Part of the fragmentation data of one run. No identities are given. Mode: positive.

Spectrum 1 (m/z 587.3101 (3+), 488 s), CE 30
128.596 307
129.102 685
233.665 304
242.152 324
273.980 306
290.099 681
292.604 298
296.832 327
327.502 283
337.760 283
357.181 377
362.248 301
390.206 433
510.282 318
518.302 800
531.242 352
613.858 285
614.349 654
647.352 542
679.393 584
679.898 479
736.903 470
760.428 520
823.954 531
889.464 960
1017.590 999
1018.575 573
1116.642 364

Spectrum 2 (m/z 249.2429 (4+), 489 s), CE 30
69.576 49
140.144 999
141.147 94
302.280 136
302.783 65
358.343 137
358.844 95
464.418 246
465.427 72
490.438 58
576.546 152
577.547 65
602.565 42
603.562 74

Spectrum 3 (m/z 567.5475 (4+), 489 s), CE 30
157.134 724
165.103 387
171.113 326
185.129 947
187.144 142
198.124 207
216.136 999
219.150 256
239.149 161
240.134 206
247.145 240
248.162 290
274.566 130
276.134 567
284.197 237
317.185 191
335.196 236
396.166 133
448.277 320
460.615 135
474.233 149
549.331 334
603.083 155
713.206 151

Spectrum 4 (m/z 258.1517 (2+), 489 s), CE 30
86.097 93
110.072 146
120.081 999
121.085 80
166.061 118
209.140 46
220.107 67
237.134 291
269.162 198
368.232 64

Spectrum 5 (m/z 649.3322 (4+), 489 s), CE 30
185.128 705
189.124 999
204.220 662
230.835 614
239.114 826
276.169 731
285.136 739
310.110 664
317.217 788
322.523 756
336.129 886
354.140 920
369.657 658
645.092 723
729.653 730
816.424 909
839.930 851
1263.560 779
1395.946 860
1524.159 894

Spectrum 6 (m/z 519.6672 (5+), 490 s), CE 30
180.228 632
301.677 992
425.674 695
484.263 871
519.670 685
587.194 803
647.055 728
658.828 845
666.578 789
745.574 735
1705.886 903
1900.842 999

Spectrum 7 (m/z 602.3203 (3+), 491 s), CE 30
129.103 999
136.150 54
145.139 54
185.164 71
195.112 75
198.124 60
201.087 53
226.154 268
231.148 78
240.134 170
249.121 112
277.116 174
298.141 61
315.169 472
316.169 61
354.210 56
376.187 69
405.210 60
443.260 120
520.241 305
521.247 64
572.301 124
685.395 73

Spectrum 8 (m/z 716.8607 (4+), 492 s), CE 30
199.072 95
201.087 175
215.102 143
217.082 131
227.066 886
241.083 102
245.077 201
258.110 202
286.101 160
288.117 305
298.106 115
316.115 999
317.115 115
387.152 331
873.994 113
930.535 105
931.020 128
995.541 101
1038.566 115
1039.072 192
1082.076 169
1082.582 178
1083.089 116
1132.595 107
1133.101 105
1181.096 109
1190.118 130
1190.627 197

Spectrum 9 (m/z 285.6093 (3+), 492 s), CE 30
140.144 999
141.147 86
165.090 131
251.129 73
269.137 69
302.280 86
464.418 265
465.425 61
490.436 47
576.545 98
577.544 44
603.558 133
604.546 44

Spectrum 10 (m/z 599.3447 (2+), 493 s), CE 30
84.081 360
86.097 155
101.072 80
129.102 999
183.150 80
184.108 107
198.124 54
209.091 285
211.145 59
226.118 196
239.149 198
240.135 310
243.145 139
257.161 103
260.196 232
268.131 56
339.202 190
354.172 62
355.160 52
370.244 78
371.224 120
372.186 134
388.254 87
467.297 65
697.343 51
810.439 55
826.495 62
955.527 59

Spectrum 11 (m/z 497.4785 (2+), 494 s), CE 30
140.144 999
141.147 77
441.417 110
497.476 65
603.546 75
715.677 75
742.694 213
743.690 64
854.816 327
855.808 163
881.815 42

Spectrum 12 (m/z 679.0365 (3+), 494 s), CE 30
183.150 281
186.124 201
211.145 207
217.118 999
218.123 125
285.195 114
358.214 122
415.707 103
433.211 131
481.736 117
524.285 156
524.786 152
630.399 140
647.352 111
650.299 100
667.329 196
754.398 155
754.909 93
778.381 293
779.391 195
780.403 99
794.443 95
794.932 188
795.443 113
803.439 143
837.419 97
865.431 211
1378.744 98

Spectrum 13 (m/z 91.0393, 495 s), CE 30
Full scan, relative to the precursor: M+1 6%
59.031 314
72.082 999
73.046 167
77.042 144
91.039 394

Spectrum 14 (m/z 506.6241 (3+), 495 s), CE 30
120.081 137
129.102 913
130.065 354
132.081 463
136.062 406
159.093 943
160.095 142
170.060 999
218.151 209
226.153 703
244.166 103
246.128 102
249.756 98
310.079 110
315.201 506
500.297 104
666.382 113
666.905 118
870.524 175
902.564 153
989.580 266
999.575 113
1017.590 215
1018.576 143
1499.131 114

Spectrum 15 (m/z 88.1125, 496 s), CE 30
56.051 46
69.071 42
70.066 999
72.999 126

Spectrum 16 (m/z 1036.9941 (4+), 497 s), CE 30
288.118 161
316.115 999
317.115 134
387.152 674
388.153 110
486.217 94
640.271 51
657.303 73
967.516 41
1016.543 43
1171.568 41
1177.255 58
1177.562 49
1204.578 45
1210.628 46
1215.275 42
1215.597 48
1248.613 51
1502.715 45

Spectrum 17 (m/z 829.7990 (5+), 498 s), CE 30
288.118 208
316.115 999
317.115 139
369.138 54
387.153 625
388.152 100
486.219 51
1002.158 58
1002.492 99
1016.531 78
1017.035 59
1034.863 71
1035.178 62
1035.526 67
1058.529 78
1058.858 59
1059.185 67
1096.223 54
1115.232 90
1115.546 63
1115.899 50
1129.240 51
1129.564 48
1138.583 49
1148.228 54
1153.560 62
1172.595 49
1177.562 48

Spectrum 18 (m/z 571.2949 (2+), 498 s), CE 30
86.097 123
143.117 168
171.113 92
175.118 61
201.122 999
202.127 60
229.118 661
230.121 63
300.157 311
425.250 98
442.279 381
443.278 64
628.335 462
629.354 117
743.363 529
744.362 164
842.436 199
843.430 70
913.470 280
914.469 99

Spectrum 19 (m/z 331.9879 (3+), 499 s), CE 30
98.985 41
140.144 999
141.147 88
371.851 96
372.348 50
427.916 116
428.411 71
603.549 181
604.563 67
715.673 196
716.691 72
741.693 46
742.690 50

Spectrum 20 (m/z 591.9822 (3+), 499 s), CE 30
123.127 165
129.102 396
136.061 999
147.075 242
164.055 190
242.148 330
272.089 361
290.099 410
301.608 197
416.867 276
445.232 216
479.179 232
504.021 192
532.323 417
560.917 267
566.336 196
621.355 374
621.855 457
661.369 245
774.462 456
787.942 237
830.953 297
831.453 380
889.942 228
903.490 737
1031.587 664
1032.593 463
1130.646 258

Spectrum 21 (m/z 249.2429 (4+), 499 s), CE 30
140.144 999
141.147 95
302.279 109
302.784 42
358.343 145
358.845 73
464.418 244
465.427 69
490.437 44
576.548 148
577.546 54
602.566 43
603.564 74

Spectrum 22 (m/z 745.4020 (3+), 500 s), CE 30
171.113 234
183.150 428
200.104 999
201.088 775
211.142 317
212.103 263
218.114 332
416.212 515
524.285 324
611.815 234
647.352 300
650.298 239
661.353 347
667.313 266
689.859 272
753.907 302
754.418 245
778.380 603
794.443 353
794.932 224
803.439 329
803.936 336
804.433 252
847.414 312
852.963 317
853.484 445
865.425 419
910.511 310

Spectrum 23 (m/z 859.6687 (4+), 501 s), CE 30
245.077 164
288.118 205
316.116 999
317.115 120
387.153 447
661.289 94
790.337 132
919.380 207
920.380 102
945.832 89
946.483 89
984.169 91
984.493 186
984.808 179
1017.533 126
1017.835 88
1018.452 218
1019.437 120
1117.523 160
1118.527 90
1159.595 146
1160.089 188
1160.614 138
1216.638 102
1217.114 85
1246.569 163
1247.572 111
1375.653 86

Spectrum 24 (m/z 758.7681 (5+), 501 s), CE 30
286.101 94
288.118 210
298.106 72
301.151 150
316.115 999
317.119 139
387.152 475
683.307 66
700.339 136
814.370 65
815.385 106
964.498 65
967.003 74
1001.526 65
1002.489 125
1002.850 68
1016.543 70
1017.066 77
1034.862 90
1035.178 118
1035.526 95
1052.870 86
1057.878 67
1058.204 73
1058.858 87
1059.185 70
1091.556 72
1146.090 75

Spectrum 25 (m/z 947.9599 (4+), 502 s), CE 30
288.118 237
301.151 122
316.115 999
317.115 149
387.153 569
388.152 102
700.333 83
814.388 81
815.371 58
943.425 69
1014.452 107
1015.461 74
1058.523 74
1096.529 75
1096.868 66
1102.233 61
1102.549 90
1135.562 90
1143.517 100
1144.507 72
1255.500 65
1272.551 133
1273.537 111
1336.668 88
1337.164 74
1371.627 95
1372.593 105
1600.750 69

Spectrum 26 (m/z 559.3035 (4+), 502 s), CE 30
171.113 463
181.096 235
183.150 534
186.124 303
200.104 567
201.087 999
210.284 210
211.145 763
278.575 222
304.127 230
344.185 616
415.201 264
481.285 253
524.285 266
538.290 492
611.815 456
651.716 250
661.353 330
667.329 264
778.381 667
803.936 348
847.414 345
866.422 296
1398.721 239
1634.625 289
1678.684 322

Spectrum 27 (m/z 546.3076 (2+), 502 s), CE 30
84.081 64
86.097 999
129.102 244
136.076 136
157.134 559
185.128 298
199.181 47
204.134 139
242.187 47
244.093 89
249.159 70
278.112 74
315.132 163
317.217 54
388.254 52
407.159 82
428.218 53
461.168 64
478.197 98
591.279 62
631.334 77
794.408 118
795.404 42
907.483 47

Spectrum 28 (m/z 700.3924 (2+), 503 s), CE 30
101.072 560
129.102 212
143.117 824
171.113 531
173.092 196
185.093 197
189.087 226
191.103 882
212.103 259
213.088 428
226.154 317
230.114 491
284.124 287
299.134 173
301.151 297
495.335 233
594.398 361
606.369 199
624.378 349
695.415 500
705.430 256
723.431 368
724.447 178
794.470 999
795.464 326
893.547 560
894.542 163
980.578 270

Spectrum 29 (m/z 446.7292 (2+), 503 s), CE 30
86.097 999
87.101 43
189.124 78
591.252 778
592.262 172
704.334 199
705.349 72

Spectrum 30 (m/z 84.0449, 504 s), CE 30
55.055 60
56.050 207
84.045 999

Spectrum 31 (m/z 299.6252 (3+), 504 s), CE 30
71.862 41
133.087 44
140.144 999
141.147 75
237.148 59
254.842 43
265.141 60
272.856 42
283.173 59
323.305 117
323.807 45
379.369 53
506.467 349
507.473 90
532.486 51
618.595 123
619.596 47
645.606 70

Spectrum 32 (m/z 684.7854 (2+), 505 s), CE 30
104.053 229
130.065 304
132.082 181
133.062 695
136.076 553
159.092 999
185.057 128
186.088 264
187.089 114
188.068 210
212.068 201
213.049 292
214.118 133
216.114 320
229.095 128
230.078 586
233.093 154
244.107 552
246.091 136
247.104 660
251.102 192
257.126 120
279.101 289
317.131 142
361.119 124
382.103 124
432.153 133
550.199 120

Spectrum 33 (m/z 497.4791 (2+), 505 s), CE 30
140.144 999
141.147 74
393.177 51
441.416 67
603.556 92
715.669 69
742.692 202
743.685 76
854.814 305
855.821 110

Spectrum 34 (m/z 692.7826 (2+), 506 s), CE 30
129.102 110
130.066 295
132.082 192
133.061 460
136.075 362
159.092 999
160.095 109
186.088 109
188.068 131
212.068 163
213.052 248
216.113 312
229.095 172
230.078 543
244.107 509
247.104 720
262.085 110
263.069 108
279.100 131
284.106 132
377.116 102
393.176 404
394.177 104
416.158 109
426.133 106
448.151 127
611.213 157
779.267 111

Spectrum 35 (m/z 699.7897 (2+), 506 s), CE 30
130.065 297
132.082 126
133.060 244
136.076 109
159.093 999
187.086 185
191.103 142
212.068 110
213.053 144
216.114 162
229.095 98
230.079 406
244.107 248
247.104 348
284.102 140
379.166 169
393.169 155
519.221 137
530.186 125
547.213 184
618.253 100
715.270 93
732.296 181
794.465 169
814.327 102
831.362 128
871.353 151
888.383 170

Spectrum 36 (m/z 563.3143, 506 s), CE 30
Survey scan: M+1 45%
292.125 59
349.187 468
350.192 63
375.164 61
393.176 999
394.177 82

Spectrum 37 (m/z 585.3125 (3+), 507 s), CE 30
129.102 630
159.076 366
161.091 250
167.082 211
171.075 363
176.107 252
177.087 894
189.087 293
216.135 361
221.130 309
224.103 380
228.099 999
242.112 415
246.109 275
313.152 258
458.932 207
589.830 643
590.337 371
710.396 356
715.433 215
930.562 400
999.575 238
1027.576 197
1150.668 275
1151.668 317
1152.669 251
1178.675 506
1179.673 428

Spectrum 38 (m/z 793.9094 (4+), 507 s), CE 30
228.134 162
259.108 282
276.134 999
277.138 240
286.120 126
312.192 165
330.200 252
393.177 325
605.322 155
734.688 132
755.381 125
755.697 136
807.406 159
813.952 137
815.429 180
835.080 161
851.429 122
857.112 234
867.414 208
870.427 155
910.798 171
943.154 220
949.144 193
1036.538 170
1061.510 180
1086.070 142
1276.654 172
2104.701 135

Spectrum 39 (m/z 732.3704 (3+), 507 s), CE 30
156.076 160
287.151 134
288.201 100
304.178 121
393.177 110
425.266 246
550.322 109
559.320 106
625.341 200
627.809 405
628.305 253
628.796 108
636.306 472
636.813 254
646.351 458
647.367 91
665.338 435
666.349 187
682.376 193
696.384 170
697.378 97
759.436 209
783.408 999
784.401 291
896.497 423
897.488 211
908.456 113
1116.571 131

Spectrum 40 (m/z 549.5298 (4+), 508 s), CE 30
156.076 645
193.096 226
287.151 313
288.206 465
304.178 263
312.176 223
417.247 360
425.266 677
426.266 234
483.244 293
488.290 421
554.309 835
555.314 252
559.772 379
560.275 495
568.772 228
625.337 984
627.810 440
628.318 472
636.307 758
636.813 379
641.811 398
646.353 363
665.334 898
666.333 271
696.384 527
783.408 999
784.430 276

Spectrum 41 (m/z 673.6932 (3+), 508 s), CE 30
147.076 437
166.051 150
183.076 418
186.124 356
200.104 630
213.088 238
237.135 129
262.105 360
271.142 130
287.169 159
308.171 121
318.194 121
336.205 137
359.155 999
360.158 135
393.177 177
453.745 155
458.234 117
599.322 132
670.364 163
769.417 147
906.486 266
907.496 112
1005.567 201
1006.566 174
1104.636 232
1127.659 110
1363.766 141

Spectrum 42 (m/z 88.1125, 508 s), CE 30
56.050 48
70.066 999
72.999 103

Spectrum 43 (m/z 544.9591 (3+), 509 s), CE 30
132.102 599
136.074 277
199.109 246
227.102 335
358.195 133
439.243 174
498.782 149
507.799 250
512.784 198
513.280 135
521.292 356
521.789 240
588.825 600
589.332 340
594.316 174
602.827 774
603.331 393
603.828 260
624.346 999
624.850 552
625.356 190
629.829 135
638.337 871
638.840 779
737.397 355
737.893 502
738.404 215
751.889 185

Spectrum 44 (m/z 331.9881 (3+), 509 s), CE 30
98.985 48
140.144 999
141.147 84
169.087 40
371.851 109
372.348 50
427.916 125
428.411 67
603.548 187
604.561 68
715.672 183
716.690 82
741.694 47
742.687 51

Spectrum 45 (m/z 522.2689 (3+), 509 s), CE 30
120.080 448
129.102 625
132.102 999
155.240 221
226.762 220
228.098 479
256.093 286
330.377 225
398.955 235
406.972 248

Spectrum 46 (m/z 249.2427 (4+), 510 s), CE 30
140.144 999
141.147 111
161.097 50
302.279 160
302.784 50
358.343 180
358.845 86
464.418 264
465.416 50
490.438 57
576.546 161
577.547 56
602.549 49
603.563 68

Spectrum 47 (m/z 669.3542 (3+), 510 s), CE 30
155.080 374
189.869 296
199.181 869
212.103 999
216.099 349
217.082 587
219.079 356
223.957 315
234.106 686
234.920 528
269.125 558
284.438 318
410.168 439
427.194 445
428.176 460
445.285 559
445.794 375
459.287 407
561.408 338
672.642 325
691.391 425
723.135 404
786.476 366
945.025 353
1161.592 427
1347.763 381

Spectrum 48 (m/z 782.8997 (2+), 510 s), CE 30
120.081 623
129.103 999
173.055 312
186.088 413
226.118 275
228.098 508
231.098 281
243.109 360
246.109 254
256.093 897
274.105 772
314.147 394
385.139 449
403.145 294
589.305 317
594.783 257
607.788 258
638.309 382
638.799 310
646.821 848
651.811 425
652.301 406
694.852 384
732.315 385
837.925 309
901.459 356
918.485 301
1047.512 301

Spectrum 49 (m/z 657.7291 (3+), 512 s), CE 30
171.113 332
199.109 320
226.118 209
233.150 240
330.205 389
677.916 234
678.418 157
713.454 339
713.962 220
727.453 151
761.957 154
785.490 213
798.983 205
799.476 494
799.989 362
800.485 155
807.490 999
807.990 826
808.490 345
812.497 448
812.980 436
813.487 184
821.488 286
822.001 288
906.559 208
907.051 178
911.552 179
912.046 161

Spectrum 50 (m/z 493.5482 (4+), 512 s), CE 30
171.113 495
199.181 650
226.118 468
227.173 319
470.630 435
622.400 376
663.925 362
664.428 328
677.918 920
678.418 707
713.458 999
713.965 496
714.454 358
727.452 412
728.458 338
761.962 422
762.461 424
762.960 517
770.978 370
771.968 583
799.476 574
799.994 484
807.490 906
807.993 775
808.495 289
812.494 655
812.984 575
821.492 527

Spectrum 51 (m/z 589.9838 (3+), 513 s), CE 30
129.102 715
161.093 223
171.075 225
176.107 497
189.087 525
191.103 582
216.135 306
221.130 503
224.100 302
242.112 999
249.121 293
252.870 234
272.123 211
313.152 406
444.875 226
540.310 462
570.823 281
575.836 274
595.844 245
771.669 285
899.000 279
930.562 293
956.536 277
1091.693 271
1136.655 240
1150.705 330
1178.675 530
1179.673 540

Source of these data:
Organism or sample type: Homo sapiens
Mass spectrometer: Agilent 6545 QTOF
Extract: 80% methanol
Material: breast cancer cells
Genotype: KDM2B knockdown (shKDM2B)
Strain: MDA-MB-231
Run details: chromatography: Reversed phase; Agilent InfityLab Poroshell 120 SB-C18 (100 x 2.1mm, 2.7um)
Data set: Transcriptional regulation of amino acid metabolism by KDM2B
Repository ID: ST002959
